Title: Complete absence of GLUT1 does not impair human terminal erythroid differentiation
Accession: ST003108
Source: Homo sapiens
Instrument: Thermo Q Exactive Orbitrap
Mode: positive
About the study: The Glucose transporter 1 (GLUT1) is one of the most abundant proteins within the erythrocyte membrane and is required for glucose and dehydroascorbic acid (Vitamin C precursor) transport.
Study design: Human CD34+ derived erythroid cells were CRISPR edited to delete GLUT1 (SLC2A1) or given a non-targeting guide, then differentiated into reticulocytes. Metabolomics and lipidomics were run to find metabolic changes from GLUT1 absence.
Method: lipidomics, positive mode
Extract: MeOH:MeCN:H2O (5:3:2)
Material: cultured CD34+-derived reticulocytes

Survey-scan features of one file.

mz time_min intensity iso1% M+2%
365.136 1.14 3.9e4 - -
153.102 1.14 3.4e4 - -
986.235 1.14 2.6e4 62 -
182.032 1.14 2.3e4 - -
169.134 1.14 2.3e4 - -
199.181 1.14 2.1e4 - -
202.144 1.14 2.0e4 - -
143.055 1.14 2.0e4 - -
555.176 1.14 1.9e4 - -
151.087 1.14 1.8e4 - -
180.147 1.14 1.8e4 - -
132.102 1.14 1.6e4 - -
139.087 1.14 1.5e4 - -
1021.305 1.14 1.4e4 - -
288.253 1.16 6.2e4 - -
185.082 1.16 5.4e4 - -
235.170 1.16 4.8e4 - -
177.043 1.16 4.0e4 - -
984.232 1.16 3.2e4 - -
178.123 1.16 1.6e4 - -
288.290 1.19 1.3e5 - -
1024.620 1.19 1.2e5 66 -
258.002 1.19 2.1e4 - -
1179.209 1.19 1.9e4 - -
184.170 1.19 1.8e4 - -
521.327 1.21 1.6e5 50 -
499.314 1.21 1.4e5 - -
255.279 1.21 6.2e4 - -
419.316 1.21 6.0e4 - -
399.178 1.21 4.1e4 - -
166.051 1.21 3.3e4 - -
240.028 1.21 2.5e4 - -
357.147 1.23 1.8e5 - -
373.121 1.23 1.4e5 - -
262.253 1.23 1.0e5 22 -
583.395 1.23 6.0e4 - -
246.137 1.23 3.8e4 - -
360.230 1.23 3.3e4 - -
237.221 1.23 1.8e4 - -
313.143 1.25 1.4e5 25 -
335.125 1.25 9.3e4 - -
221.154 1.25 7.2e4 - -
509.327 1.25 6.1e4 - -
351.099 1.25 5.9e4 - -
400.222 1.25 4.1e4 - -
172.976 1.25 4.1e4 - -
462.291 1.25 3.1e4 - -
218.070 1.25 3.0e4 - -
1054.296 1.25 1.6e4 - -
300.290 1.27 1.5e5 - -
448.363 1.27 1.2e5 - -
366.240 1.27 2.6e4 - -
192.007 1.27 2.3e4 - -
716.436 1.30 1.7e5 - -
632.171 1.30 9.7e4 - -
248.065 1.30 7.3e4 - -
223.097 1.30 7.0e4 - -
219.211 1.30 5.5e4 - -
190.012 1.30 4.9e4 - -
217.026 1.30 3.3e4 - -
175.001 1.30 2.5e4 - -
273.185 1.32 1.5e5 - -
337.274 1.32 1.5e5 - -
167.034 1.32 1.0e5 - -
265.143 1.32 1.0e5 - -
550.278 1.32 9.2e4 - -
361.274 1.32 8.5e4 - -
337.213 1.32 5.4e4 - -
524.361 1.34 1.7e5 - -
185.117 1.34 2.9e4 - -
907.260 1.34 2.1e4 - -
221.123 1.34 1.7e4 - -
942.636 1.36 1.7e5 - -
754.484 1.36 1.4e5 - -
391.780 1.36 1.2e5 - -
782.552 1.36 9.8e4 43 -
457.304 1.36 8.3e4 - -
176.983 1.36 6.0e4 - -
578.273 1.36 5.5e4 - -
175.985 1.36 4.0e4 - -
355.288 1.36 2.5e4 - -
1179.207 1.36 1.8e4 - -
311.294 1.36 1.6e4 - -
291.253 1.38 1.5e5 - -
458.322 1.38 1.3e5 - -
313.235 1.38 8.1e4 - -
342.309 1.38 5.0e4 - -
633.174 1.38 4.0e4 - -
660.353 1.38 1.8e4 - -
387.137 1.40 1.4e5 - -
269.211 1.40 8.2e4 - -
344.226 1.40 6.2e4 - -
242.248 1.43 1.2e5 - -
616.177 1.43 8.8e4 - -
846.549 1.43 6.0e4 55 -
280.263 1.43 5.0e4 - -
176.139 1.43 4.1e4 - -
298.274 1.43 4.0e4 - -
386.326 1.43 3.4e4 - -
363.289 1.45 1.2e5 - -
253.253 1.45 7.3e4 - -
485.357 1.45 5.0e4 - -
305.247 1.45 3.8e4 - -
158.049 1.45 3.4e4 - -
199.075 1.45 2.7e4 - -
202.994 1.45 2.5e4 - -
321.240 1.47 1.2e5 - -
316.285 1.47 8.8e4 - -
494.324 1.47 5.8e4 - -
424.219 1.47 4.8e4 - -
245.226 1.47 3.8e4 - -
152.107 1.47 1.6e4 - -
452.277 1.49 1.6e5 - -
281.247 1.49 1.2e5 - -
272.258 1.49 7.1e4 - -
263.237 1.49 7.0e4 - -
387.289 1.49 5.7e4 - -
247.242 1.49 5.7e4 - -
418.211 1.49 5.6e4 - -
220.028 1.49 2.8e4 - -
413.232 1.49 2.5e4 - -
230.175 1.49 2.3e4 - -
159.970 1.49 2.1e4 - -
209.128 1.49 1.8e4 - -
355.303 1.51 8.8e4 - -
475.303 1.51 6.4e4 - -
574.316 1.51 5.0e4 41 -
369.125 1.51 4.5e4 - -
638.390 1.51 4.1e4 - -
183.078 1.51 3.8e4 - -
355.070 1.51 3.6e4 - -
419.315 1.51 3.5e4 - -
183.138 1.51 2.2e4 - -
299.164 1.51 2.0e4 - -
482.324 1.54 1.5e5 - -
341.109 1.54 1.1e5 - -
299.062 1.54 9.7e4 - -
776.573 1.54 9.5e4 - -
431.276 1.54 7.4e4 - -
172.133 1.54 6.6e4 - -
642.342 1.54 6.4e4 48 -
558.379 1.54 5.3e4 - -
617.180 1.54 3.7e4 - -
559.304 1.54 3.3e4 - -
430.258 1.54 2.9e4 - -
182.022 1.54 2.6e4 - -
181.065 1.54 2.2e4 - -
293.247 1.54 2.2e4 - -
218.024 1.54 1.9e4 - -
267.159 1.54 1.9e4 - -
526.361 1.56 1.7e5 71 -
732.546 1.56 1.4e5 - -
1051.715 1.56 1.1e5 70 -
227.201 1.56 4.8e4 - -
318.300 1.56 3.6e4 - -
260.081 1.56 3.0e4 - -
399.347 1.56 2.6e4 - -
263.134 1.56 2.5e4 - -
204.114 1.56 2.2e4 - -
688.520 1.58 1.8e5 34 -
403.231 1.58 8.3e4 - -
389.305 1.58 8.2e4 - -
199.169 1.58 4.2e4 - -
279.148 1.58 2.5e4 - -
241.180 1.58 2.1e4 - -
478.293 1.60 1.1e5 - -
316.321 1.60 1.1e5 - -
414.321 1.60 7.3e4 - -
406.272 1.60 3.0e4 - -
300.290 1.62 1.6e5 - -
261.242 1.62 9.3e4 - -
466.329 1.62 8.8e4 - -
508.340 1.62 5.2e4 - -
283.225 1.62 5.1e4 - -
790.588 1.62 4.5e4 - -
570.356 1.62 3.2e4 - -
325.274 1.62 3.1e4 - -
507.286 1.62 3.0e4 - -
227.164 1.62 2.6e4 - -
267.123 1.64 1.3e5 - -
746.562 1.64 7.4e4 39 -
490.316 1.64 3.8e4 - -
394.271 1.64 3.7e4 - -
307.263 1.64 2.1e4 - -
163.112 1.64 1.8e4 - -
608.353 1.67 1.2e5 - -
702.536 1.67 7.6e4 51 -
702.399 1.67 4.2e4 - -
473.288 1.67 2.8e4 - -
564.325 1.69 1.5e5 - -
658.510 1.69 1.2e5 38 -
511.342 1.69 8.2e4 - -
556.304 1.69 7.5e4 - -
415.321 1.69 6.8e4 - -
228.232 1.71 1.7e5 - -
680.377 1.71 1.3e5 - -
445.292 1.71 4.6e4 - -
831.555 1.71 3.1e4 - -
199.180 1.71 2.1e4 - -
363.310 1.73 1.7e5 - -
750.525 1.73 1.6e5 46 -
372.347 1.73 1.5e5 - -
380.337 1.73 1.4e5 - -
375.767 1.73 1.3e5 - -
285.242 1.73 4.6e4 - -
401.265 1.73 3.6e4 - -
144.102 1.73 2.2e4 - -
139.075 1.73 2.2e4 - -
309.227 1.73 2.0e4 - -
504.308 1.75 1.8e5 34 -
439.341 1.75 1.4e5 - -
538.315 1.75 1.2e5 - -
762.455 1.75 4.4e4 - -
465.333 1.75 2.8e4 - -
828.537 1.75 2.5e4 - -
228.160 1.75 2.4e4 - -
297.170 1.78 1.5e5 - -
622.408 1.78 1.3e5 - -
283.263 1.78 1.3e5 16 -
339.289 1.78 9.4e4 - -
620.392 1.78 6.9e4 - -
615.487 1.78 6.4e4 - -
286.310 1.78 4.7e4 - -
463.317 1.78 4.5e4 - -
620.428 1.78 4.5e4 - -
416.373 1.78 4.4e4 - -
265.252 1.78 3.4e4 - -
408.362 1.78 3.3e4 - -
197.154 1.78 2.1e4 - -
241.122 1.78 2.1e4 - -
256.300 1.80 1.8e5 - -
251.047 1.80 1.6e5 - -
572.371 1.80 1.5e5 - -
346.331 1.80 1.4e5 - -
297.241 1.80 7.0e4 - -
311.104 1.80 5.6e4 - -
720.407 1.80 5.0e4 - -
421.225 1.80 3.9e4 - -
487.316 1.80 3.3e4 - -
283.175 1.80 2.7e4 - -
267.232 1.80 2.3e4 - -
229.144 1.80 2.2e4 - -
209.128 1.80 1.9e4 - -
578.345 1.82 1.8e5 - -
666.397 1.82 1.6e5 - -
580.361 1.82 1.3e5 - -
689.424 1.82 1.2e5 62 -
527.435 1.82 8.0e4 - -
270.279 1.82 4.5e4 - -
235.206 1.82 2.0e4 - -
184.170 1.82 2.0e4 - -
583.377 1.84 1.5e5 67 -
445.120 1.84 1.4e5 - -
336.326 1.84 1.0e5 - -
634.408 1.84 1.0e5 - -
377.326 1.84 7.9e4 - -
341.109 1.84 7.6e4 - -
664.383 1.84 7.5e4 - -
704.445 1.84 6.5e4 - -
412.390 1.84 6.5e4 - -
569.395 1.84 5.5e4 - -
503.334 1.84 3.3e4 - -
289.274 1.84 3.2e4 - -
311.257 1.84 2.5e4 - -
204.114 1.84 2.5e4 - -
443.334 1.84 2.5e4 - -
309.279 1.84 2.3e4 - -
655.420 1.86 1.8e5 - -
300.290 1.86 1.6e5 - -
410.374 1.86 1.5e5 - -
352.321 1.86 9.2e4 - -
408.287 1.86 5.8e4 - -
221.117 1.86 3.7e4 - -
297.279 1.86 3.7e4 - -
218.107 1.86 2.9e4 - -
237.221 1.86 2.5e4 - -
184.189 1.86 2.5e4 - -
415.281 1.86 2.4e4 - -
672.525 1.88 8.9e4 - -
421.271 1.88 7.3e4 - -
441.320 1.88 5.9e4 - -
409.350 1.88 4.2e4 - -
197.022 1.88 2.3e4 - -
628.499 1.91 1.5e5 34 -
394.353 1.91 1.3e5 - -
606.413 1.91 8.6e4 - -
498.438 1.91 5.6e4 - -
373.098 1.91 5.4e4 - -
606.377 1.91 4.6e4 - -
435.380 1.91 3.1e4 - -
660.424 1.91 3.0e4 - -
420.332 1.93 1.0e5 - -
494.361 1.93 8.6e4 - -
775.499 1.93 6.5e4 - -
461.359 1.93 5.0e4 - -
536.371 1.93 4.9e4 - -
171.138 1.93 4.9e4 - -
333.300 1.93 4.4e4 - -
399.178 1.93 2.5e4 - -
350.326 1.93 2.5e4 - -
549.275 1.95 1.5e5 - -
399.326 1.95 1.1e5 - -
634.444 1.95 6.6e4 - -
389.268 1.95 3.8e4 - -
180.109 1.95 2.7e4 - -
778.557 1.97 1.1e5 - -
417.336 1.97 1.0e5 - -
788.510 1.99 1.8e5 - -
184.073 1.99 1.4e5 - -
312.362 1.99 1.1e5 - -
636.458 1.99 8.5e4 - -
311.294 1.99 7.3e4 - -
804.538 1.99 5.3e4 - -
173.128 1.99 4.2e4 - -
134.118 1.99 4.1e4 - -
980.278 1.99 3.7e4 - -
263.160 1.99 3.7e4 - -
850.579 2.01 1.7e5 58 21
400.378 2.01 1.6e5 - -
848.563 2.01 1.2e5 49 -
353.341 2.01 9.6e4 - -
439.342 2.01 8.4e4 - -
846.549 2.01 7.3e4 37 -
590.383 2.01 7.1e4 - -
794.554 2.01 6.5e4 - -
295.226 2.01 5.0e4 - -
878.538 2.01 4.1e4 - -
493.363 2.01 4.0e4 - -
167.107 2.01 3.6e4 - -
1116.243 2.01 3.1e4 - -
205.110 2.01 3.0e4 - -
984.232 2.01 2.9e4 - -
200.096 2.01 2.8e4 - -
635.410 2.01 2.6e4 - -
1176.209 2.01 2.3e4 - -
408.368 2.04 1.3e5 - -
673.451 2.04 1.3e5 - -
219.174 2.04 1.0e5 - -
391.341 2.04 8.2e4 - -
501.332 2.04 6.5e4 - -
648.422 2.04 4.5e4 - -
1117.243 2.04 3.6e4 - -
419.315 2.04 3.3e4 - -
161.014 2.04 3.3e4 - -
260.057 2.04 3.0e4 - -
158.118 2.04 2.7e4 - -
319.299 2.06 6.6e4 - -
876.523 2.06 5.5e4 - -
734.495 2.06 5.1e4 - -
828.538 2.06 4.7e4 - -
918.605 2.06 4.3e4 - -
225.160 2.06 3.8e4 - -
758.531 2.06 3.6e4 - -
981.278 2.06 3.4e4 94 -
199.180 2.06 2.7e4 - -
376.318 2.08 1.6e5 - -
666.468 2.08 1.4e5 - -
385.379 2.08 1.3e5 - -
662.439 2.08 8.9e4 - -
369.384 2.08 8.7e4 - -
212.201 2.08 4.0e4 - -
495.347 2.08 3.8e4 - -
313.274 2.10 1.5e5 - -
431.068 2.10 1.4e5 - -
459.285 2.10 1.2e5 - -
355.070 2.10 1.2e5 - -
507.286 2.10 7.9e4 - -
581.397 2.10 6.9e4 - -
440.359 2.10 6.6e4 - -
216.028 2.10 5.1e4 - -
318.190 2.10 4.0e4 - -
249.205 2.10 4.0e4 - -
822.585 2.12 1.6e5 48 -
349.237 2.12 4.9e4 - -
717.554 2.14 9.0e4 - -
860.529 2.14 8.0e4 - -
580.397 2.14 6.4e4 - -
862.543 2.14 3.8e4 - -
197.022 2.14 2.7e4 - -
456.287 2.17 1.7e5 34 -
514.340 2.17 1.6e5 - -
551.385 2.17 1.3e5 - -
715.538 2.17 1.1e5 - -
858.515 2.17 6.0e4 - -
746.533 2.17 4.8e4 - -
265.253 2.17 3.3e4 - -
890.574 2.17 2.7e4 - -
201.063 2.17 2.1e4 - -
592.397 2.19 1.3e5 - -
892.590 2.19 9.3e4 49 -
445.120 2.19 9.2e4 - -
539.478 2.19 4.7e4 - -
920.622 2.19 3.7e4 - -
253.180 2.19 1.9e4 - -
832.568 2.21 1.7e5 56 -
706.501 2.21 1.1e5 - -
776.543 2.21 7.1e4 47 -
704.485 2.21 5.2e4 - -
372.347 2.21 3.2e4 - -
888.559 2.21 2.9e4 - -
